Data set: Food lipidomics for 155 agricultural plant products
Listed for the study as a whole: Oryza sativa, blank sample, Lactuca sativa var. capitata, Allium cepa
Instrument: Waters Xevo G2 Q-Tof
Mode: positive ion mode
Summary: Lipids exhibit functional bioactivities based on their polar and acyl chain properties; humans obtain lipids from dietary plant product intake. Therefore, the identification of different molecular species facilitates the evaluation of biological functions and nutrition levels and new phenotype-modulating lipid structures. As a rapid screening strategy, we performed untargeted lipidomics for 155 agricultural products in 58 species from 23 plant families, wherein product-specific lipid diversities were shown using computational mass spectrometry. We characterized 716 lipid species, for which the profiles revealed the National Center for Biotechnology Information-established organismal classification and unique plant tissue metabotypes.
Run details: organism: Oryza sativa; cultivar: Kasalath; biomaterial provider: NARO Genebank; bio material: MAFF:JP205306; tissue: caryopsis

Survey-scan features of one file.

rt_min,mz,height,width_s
2.80,269.1323,7.2e2,5
2.80,163.1336,6.7e2,4
2.80,199.1769,5.9e2,5
2.80,129.1012,1.3e3,4
2.80,255.1575,8.8e2,3
2.80,213.1546,7.6e2,5
2.80,227.1659,6.8e2,5
2.80,293.1898,6.8e2,4
2.82,167.1115,9.0e2,1
2.82,255.1975,8.4e2,5
2.82,274.1643,6.1e2,5
2.83,244.1934,8.3e2,1
2.83,229.1075,7.8e2,8
2.83,385.3525,6.3e2,10
2.83,215.1264,6.0e2,3
2.83,338.3460,1.4e3,2
2.83,251.1855,1.3e3,3
2.83,392.2956,5.9e2,4
2.84,225.1118,1.1e3,3
2.84,253.1427,1.1e3,9
2.84,199.0986,8.3e2,3
2.84,262.1660,8.2e2,13
2.84,284.2937,7.1e2,5
2.84,269.1382,9.9e2,3
2.84,269.1722,7.1e2,11
2.84,237.1883,5.9e2,4
2.84,213.1129,1.2e3,2
2.84,272.1533,8.3e2,1
2.84,271.1883,8.1e2,1
2.84,244.1555,7.1e2,2
2.85,141.0936,6.4e2,2
2.85,245.1343,6.1e2,4
2.86,195.1238,1.2e3,1
2.86,260.1457,1.1e3,5
2.86,151.0996,9.2e2,3
2.86,139.0743,8.9e2,4
2.86,217.1064,7.0e2,1
2.86,205.0903,1.0e3,9
2.86,102.0918,7.5e2,1
2.86,235.1364,6.6e2,2
2.87,211.0978,1.0e3,2
2.87,221.1171,9.2e2,2
2.87,283.1577,6.7e2,1
2.87,141.0905,9.5e2,7
2.87,241.0981,7.9e2,3
2.87,271.1558,7.7e2,3
2.87,295.1493,7.3e2,2
2.88,260.1508,9.4e2,2
2.88,223.1304,7.6e2,5
2.88,246.1715,7.5e2,7
2.88,227.2000,8.2e2,9
2.88,197.1170,7.5e2,2
2.88,185.1443,6.9e2,2
2.89,338.3382,1.3e3,4
2.89,130.1603,6.9e2,2
2.89,119.0897,6.4e2,3
2.89,242.2137,6.8e2,3
2.89,280.1615,6.7e2,4
2.90,253.1797,9.7e2,3
2.90,251.1825,8.5e2,2
2.90,256.2303,7.6e2,3
2.90,213.1165,7.4e2,6
2.90,109.1008,6.7e2,9
2.91,175.1437,1.4e3,5
2.91,191.1421,1.3e3,6
2.91,181.1624,1.0e3,5
2.91,155.1105,1.0e3,7
2.91,147.1162,8.3e2,3
2.91,213.1524,6.8e2,10
2.91,144.9870,6.0e2,6
2.92,431.3834,1.5e3,3
2.92,270.2425,1.1e3,6
2.92,269.2441,1.1e3,6
2.92,237.1491,8.3e2,7
2.92,115.0795,7.1e2,5
2.92,334.3156,6.8e2,5
2.95,251.1864,1.3e3,5
2.95,209.1166,1.1e3,9
2.95,215.1236,6.3e2,7
2.95,338.3427,6.3e2,6
2.96,269.1346,1.1e3,5
2.96,155.1046,9.1e2,5
2.96,137.0956,6.9e2,7
2.96,295.1880,6.9e2,4
2.96,255.1932,6.0e2,3
2.97,170.1316,1.7e3,5
2.97,201.1132,1.0e3,4
2.97,244.1568,8.6e2,7
2.97,243.1217,7.8e2,6
2.98,257.1394,9.9e2,6
2.98,199.0969,9.0e2,8
2.98,185.0802,7.7e2,2
2.98,204.1231,7.0e2,4
2.99,225.1131,9.9e2,10
2.99,195.0982,8.7e2,2
2.99,215.1290,6.2e2,10
3.00,260.1521,1.4e3,3
3.00,229.1434,1.2e3,7
3.00,139.0423,8.1e2,6
3.00,169.1225,7.1e2,4
3.00,241.1788,6.2e2,4
3.00,409.3075,1.5e3,5
3.00,123.0808,1.2e3,9
3.00,245.1381,9.8e2,10
3.00,241.1450,9.7e2,5
3.00,139.0511,7.3e2,2
3.00,410.3132,6.8e2,3
3.00,157.0862,1.2e3,18
3.00,171.1333,6.5e2,2
3.01,297.2441,8.6e2,1
3.01,269.1406,8.0e2,3
3.01,384.3330,6.7e2,2
3.01,413.2706,6.4e2,2
3.01,156.1134,6.2e2,2
3.01,171.1017,1.4e3,10
3.01,195.1408,8.0e2,2
3.02,418.3568,1.5e3,3
3.02,255.1604,1.2e3,9
3.02,185.1179,1.1e3,19
3.02,288.1728,7.7e2,2
3.02,197.1553,6.3e2,11
3.02,423.3058,1.3e3,1
3.02,229.1804,8.6e2,3
3.02,383.3102,8.3e2,3
3.02,274.1612,8.2e2,2
3.02,185.0846,5.9e2,3
3.03,188.9565,1.2e3,3
3.03,213.1126,1.0e3,20
3.03,244.1530,9.9e2,7
3.03,246.1703,7.0e2,2
3.03,125.0964,5.9e2,2
3.03,155.1076,1.1e3,12
3.03,418.3398,1.1e3,2
3.03,401.3302,5.9e2,4
3.04,190.9571,1.6e3,10
3.04,155.1054,1.1e3,2
3.04,239.1278,8.4e2,12
3.04,245.1419,7.6e2,3
3.04,267.1206,6.9e2,4
3.04,217.1067,6.0e2,10
3.04,262.1685,6.5e2,2
3.04,280.1595,6.4e2,2
3.05,141.0875,8.2e2,3
3.06,201.1130,1.4e3,4
3.06,419.3173,6.4e2,3
3.06,193.1423,6.1e2,2
3.06,225.1469,5.9e2,2
3.06,171.1494,1.3e3,13
3.06,288.1787,9.0e2,2
3.06,183.1382,8.7e2,2
3.06,213.1452,6.8e2,3
3.06,372.2569,6.5e2,2
3.06,284.2911,6.3e2,5
3.06,215.1630,6.1e2,2
3.07,359.3199,9.8e2,2
3.07,139.0767,8.4e2,6
3.07,146.9809,7.5e2,3
3.07,179.1078,6.5e2,8
3.07,215.1256,6.0e2,3
3.07,257.1404,1.2e3,2
3.07,171.1452,1.1e3,3
3.07,119.0896,1.0e3,3
3.07,246.1737,8.7e2,5
3.07,241.1455,6.9e2,8
3.07,241.1042,6.1e2,3
3.07,139.0469,1.0e3,5
3.07,193.1210,7.2e2,8
3.07,127.0752,7.0e2,9
3.07,153.0907,7.0e2,17
3.07,274.1582,6.9e2,2
3.07,234.1331,6.9e2,4
3.07,181.1238,6.8e2,6
3.07,384.3534,6.5e2,7
3.07,155.0701,5.9e2,4
3.08,167.1073,1.2e3,11
3.08,213.1093,1.1e3,4
3.08,129.0987,9.7e2,3
3.08,384.3468,8.9e2,6
3.08,311.2929,8.3e2,3
3.08,493.3632,7.5e2,2
3.08,271.1538,7.1e2,6
3.08,305.2485,6.6e2,2
3.08,280.1705,6.3e2,3
3.08,144.9839,1.0e3,13
3.08,199.1012,9.9e2,3
3.08,125.0589,6.8e2,4
3.08,115.0766,6.6e2,21
3.08,255.1984,6.0e2,4
3.08,229.1073,5.9e2,4
3.09,229.1437,1.7e3,17
3.09,269.2493,9.4e2,6
3.09,310.3061,8.1e2,4
3.09,167.0682,6.3e2,4
3.10,205.0895,9.1e2,5
3.10,262.1669,6.9e2,3
3.10,245.1343,6.1e2,3
3.11,169.1191,7.5e2,6
3.11,660.5434,6.7e2,4
3.11,119.0902,6.5e2,6
3.12,267.1510,8.0e2,3
3.12,283.2623,6.9e2,4
3.12,311.3090,6.9e2,4
3.12,253.1779,6.7e2,15
3.13,301.1359,8.4e2,2
3.13,193.1453,5.9e2,4
3.14,151.0937,6.8e2,8
3.15,183.1381,7.6e2,5
3.15,293.1922,6.6e2,5
3.16,225.1127,1.1e3,14
3.16,190.9606,9.1e2,5
3.16,450.3515,8.5e2,3
3.16,213.1456,6.6e2,6
3.16,237.1492,6.1e2,5
3.16,524.4165,6.0e2,8
3.17,255.1931,7.2e2,5
3.17,227.2002,6.9e2,15
3.17,163.1316,6.2e2,9
3.18,201.1139,1.1e3,7
3.18,195.1182,1.1e3,5
3.18,450.3358,1.0e3,7
3.18,262.1632,9.6e2,4
3.18,150.0266,7.3e2,14
3.18,814.5479,6.2e2,2
3.18,205.0861,1.3e3,8
3.18,288.1731,1.0e3,4
3.18,384.3426,7.9e2,5
3.18,139.0456,5.9e2,5
3.19,437.3419,1.1e3,5
3.19,269.2454,7.8e2,13
3.20,478.3484,1.4e3,5
3.20,819.5176,7.1e2,6
3.20,259.1763,6.8e2,4
3.22,260.1449,1.0e3,5
3.22,209.0821,1.0e3,8
3.22,169.1221,8.2e2,5
3.22,464.3717,7.8e2,6
3.22,262.1592,7.4e2,6
3.22,113.1329,6.2e2,11
3.24,478.3563,1.2e3,10
3.24,223.1344,7.5e2,5
3.25,213.1097,9.2e2,10
3.25,195.1385,8.2e2,9
3.25,209.1152,8.1e2,9
3.25,142.9401,7.9e2,7
3.25,384.3361,6.8e2,6
3.26,388.3385,1.3e3,5
3.27,213.1140,8.8e2,4
3.27,195.1320,7.3e2,4
3.27,295.1928,6.8e2,2
3.27,113.0602,6.3e2,12
3.28,139.0426,9.9e2,5
3.28,137.0969,9.5e2,7
3.28,103.1109,6.6e2,5
3.28,427.3704,6.5e2,11
3.29,262.1622,1.0e3,7
3.29,157.0802,9.4e2,4
3.29,197.1170,9.3e2,11
3.29,199.1703,6.8e2,5
3.29,211.0960,6.8e2,6
3.29,139.0758,6.6e2,16
3.30,407.3679,1.6e3,5
3.30,211.1662,7.0e2,6
3.30,243.1242,6.9e2,9
3.30,271.1566,6.7e2,5
3.30,157.0928,6.5e2,10
3.31,123.0811,1.0e3,17
3.31,201.1164,7.7e2,2
3.31,774.5781,6.6e2,3
3.31,256.2284,8.0e2,4
3.31,397.3487,7.4e2,4
3.31,450.3417,6.5e2,4
3.32,144.9823,8.0e2,16
3.33,255.1591,1.1e3,16
3.33,450.3465,1.0e3,5
3.33,167.0369,1.0e3,21
3.33,241.1422,7.5e2,3
3.33,776.5941,6.8e2,3
3.33,153.0945,6.4e2,10
3.34,393.2983,1.7e3,4
3.34,209.1197,1.2e3,7
3.34,155.1066,1.2e3,22
3.34,215.1306,9.5e2,3
3.34,405.2991,9.5e2,4
3.34,139.0500,8.2e2,16
3.34,293.1759,6.0e2,11
3.35,190.9574,1.5e3,17
3.35,429.3698,1.3e3,4
3.36,171.1024,9.1e2,19
3.36,280.1628,9.0e2,14
3.36,123.0797,8.6e2,18
3.36,225.1486,7.5e2,10
3.37,816.5730,1.2e3,3
3.37,800.5723,1.1e3,7
3.37,467.3532,9.7e2,3
3.37,267.1528,8.6e2,17
3.37,262.1670,7.4e2,16
3.37,223.1308,6.1e2,4
3.38,228.1922,1.2e3,6
3.38,197.1188,8.3e2,15
3.39,171.1485,1.3e3,22
3.39,185.1166,1.2e3,5
3.39,139.0428,1.1e3,5
3.39,798.5679,7.5e2,6
3.39,151.1120,6.0e2,8
3.40,167.1058,8.0e2,8
3.40,414.2776,6.6e2,7
3.40,102.0924,6.0e2,7
3.40,182.1876,5.9e2,4
3.41,393.2915,1.5e3,13
3.41,598.4293,1.3e3,5
3.41,245.1363,9.6e2,7
3.41,193.1469,9.4e2,10
3.43,205.0887,1.3e3,7
3.43,244.1543,8.4e2,9
3.43,384.3497,6.7e2,18
3.43,230.1404,6.5e2,5
3.43,195.1242,6.0e2,12
3.51,251.1873,1.0e3,15
3.51,255.1639,6.8e2,10
3.51,239.1621,6.2e2,9
3.54,477.3656,1.4e3,14
3.54,445.3605,9.0e2,17
3.54,199.0981,6.7e2,21
3.54,239.1324,6.2e2,8
3.57,260.1494,1.0e3,15
3.57,187.0966,6.2e2,8
3.58,147.9351,1.4e3,8
3.58,450.3594,1.2e3,10
3.58,275.1633,8.2e2,15
3.58,244.1571,6.9e2,9
3.58,211.0999,6.9e2,8
3.58,449.3326,6.4e2,8
3.58,417.3721,5.9e2,11
3.60,800.5773,1.0e3,5
3.62,269.2416,9.5e2,14
3.62,464.3780,7.6e2,8
3.63,740.5173,1.6e3,4
3.63,121.1239,1.4e3,38
3.63,201.1150,1.3e3,6
3.63,141.0930,7.6e2,28
3.63,506.3838,5.8e2,13
3.64,185.1203,1.2e3,10
3.64,371.3127,1.0e3,17
3.64,197.1222,9.1e2,8
3.64,253.1846,6.6e2,13
3.64,269.1763,5.9e2,9
3.66,685.4640,1.1e3,7
3.66,144.9851,1.0e3,14
3.66,201.1119,8.8e2,23
3.66,267.1467,8.0e2,15
3.66,274.1619,7.8e2,10
3.67,171.1515,1.2e3,18
3.67,478.3830,1.0e3,5
3.67,255.1949,8.3e2,7
3.67,257.2115,7.1e2,10
3.69,183.1037,1.7e3,22
3.69,488.3924,1.4e3,5
3.69,255.1603,1.4e3,9
3.69,243.1246,8.8e2,5
3.69,165.0925,8.4e2,8
3.69,274.1660,8.3e2,14
3.69,225.1123,7.3e2,39
3.71,213.1136,9.4e2,24
3.72,663.4832,1.2e3,5
3.72,139.0526,9.2e2,10
3.72,187.1004,8.6e2,8
3.72,123.0827,8.5e2,23
3.72,151.0951,7.0e2,4
3.72,241.1426,6.5e2,5
3.72,478.3553,6.1e2,7
3.72,255.1562,1.1e3,4
3.72,608.4500,9.7e2,2
3.72,424.3382,8.5e2,4
3.73,205.0871,1.0e3,11
3.73,424.3254,9.3e2,3
3.73,171.0999,8.8e2,4
3.73,463.3719,7.5e2,4
3.73,171.1550,6.8e2,8
3.74,129.1060,9.6e2,11
3.74,262.1630,7.4e2,19
3.75,421.3826,1.2e3,6
3.75,260.1480,1.0e3,3
3.75,187.1038,8.4e2,5
3.75,129.0935,6.1e2,3
3.76,246.1713,7.4e2,30
3.76,704.5257,7.0e2,3
3.76,139.0749,6.5e2,2
3.76,738.5066,6.1e2,3
3.77,188.9606,1.1e3,15
3.77,229.1460,1.1e3,16
3.77,717.5131,9.9e2,4
3.77,612.4584,9.8e2,6
3.78,595.4338,1.5e3,4
3.78,155.1076,1.2e3,32
3.78,288.1819,7.6e2,37
3.78,427.3717,6.9e2,5
3.78,127.0759,6.4e2,16
3.79,251.1860,1.3e3,12
3.79,223.1332,7.1e2,6
3.79,139.0437,6.7e2,17
